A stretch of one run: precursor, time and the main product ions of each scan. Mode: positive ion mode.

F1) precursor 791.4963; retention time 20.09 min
OTHER PEAKS (below 25%)	391.334
MAIN PEAKS (above 25% of base peak)	791.496

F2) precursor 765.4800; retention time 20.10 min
OTHER PEAKS (below 25%)	489.263; 517.295; 91.059; 490.266; 79.058; 105.075; 733.634; 93.074; 81.074; 97.033; 85.033; 67.058; 61.032; 69.037; 368.367; 131.093; 145.108; 101.028; 518.300; 73.032; 119.091; 213.173; 133.107; 231.184; 129.076; 95.090; 127.045; 77.043
MAIN PEAKS (above 25% of base peak)	765.479

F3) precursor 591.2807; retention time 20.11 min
OTHER PEAKS (below 25%)	415.206; 429.223; 445.219; 430.228; 443.240; 416.211; 461.213; 531.257; 414.199; 444.246; 428.212; 475.229; 431.201; 459.233; 427.206; 401.189; 400.182; 431.237; 559.256; 399.175; 432.207; 442.230; 446.226; 589.449; 461.251; 485.215; 405.222; 413.191; 417.219; 419.237; 433.256; 368.367; 433.218; 432.245; 460.240
MAIN PEAKS (above 25% of base peak)	591.280

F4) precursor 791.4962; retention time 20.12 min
OTHER PEAKS (below 25%)	391.333; 423.362
MAIN PEAKS (above 25% of base peak)	791.495

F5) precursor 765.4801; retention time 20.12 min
OTHER PEAKS (below 25%)	489.264; 91.059; 517.297; 105.075; 490.267; 79.058; 85.033; 93.074; 733.632; 97.034; 133.107; 119.092; 81.074; 117.076; 67.058; 305.223; 131.092; 213.173; 73.032; 518.299; 285.232; 91.044; 101.028; 145.107; 121.106; 109.106; 143.092; 423.359; 61.032
MAIN PEAKS (above 25% of base peak)	765.480

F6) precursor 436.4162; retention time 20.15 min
OTHER PEAKS (below 25%)	364.329; 177.120; 71.089; 257.259; 85.106; 151.104; 196.135; 107.075; 99.122; 213.231; 169.203; 113.137; 134.096; 90.067
MAIN PEAKS (above 25% of base peak)	363.325; 195.131; 89.064; 133.092

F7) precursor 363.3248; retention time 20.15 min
OTHER PEAKS (below 25%)	85.106; 71.090; 195.132; 177.121; 90.981; 107.076; 151.104; 158.972; 90.068
MAIN PEAKS (above 25% of base peak)	89.064; 133.093

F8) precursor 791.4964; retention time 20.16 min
MAIN PEAKS (above 25% of base peak)	791.497

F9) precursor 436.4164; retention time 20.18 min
OTHER PEAKS (below 25%)	177.121; 364.329; 257.258; 71.089; 85.106; 151.104; 107.076; 196.135; 99.122; 169.203; 213.231; 113.139; 134.096; 90.068; 111.122
MAIN PEAKS (above 25% of base peak)	195.132; 363.325; 89.064; 133.093

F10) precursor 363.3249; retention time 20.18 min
OTHER PEAKS (below 25%)	85.106; 71.089; 195.132; 99.122; 177.120; 151.104; 90.982; 107.076; 113.138; 158.972; 90.068
MAIN PEAKS (above 25% of base peak)	89.064; 133.092

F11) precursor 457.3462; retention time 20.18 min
OTHER PEAKS (below 25%)	455.388
MAIN PEAKS (above 25% of base peak)	457.346

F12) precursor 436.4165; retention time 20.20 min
OTHER PEAKS (below 25%)	177.121; 364.329; 85.106; 71.090; 257.259; 196.136; 107.076; 151.103; 99.122; 169.203; 113.138; 213.231; 90.068; 134.096; 319.297
MAIN PEAKS (above 25% of base peak)	195.132; 363.325; 89.064; 133.092

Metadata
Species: Pseudo-nitzschia multistriata
Mass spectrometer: Bruker Daltonics maXis series
Medium: artificial sea water
Material: cell pellet endo-metabolites
Data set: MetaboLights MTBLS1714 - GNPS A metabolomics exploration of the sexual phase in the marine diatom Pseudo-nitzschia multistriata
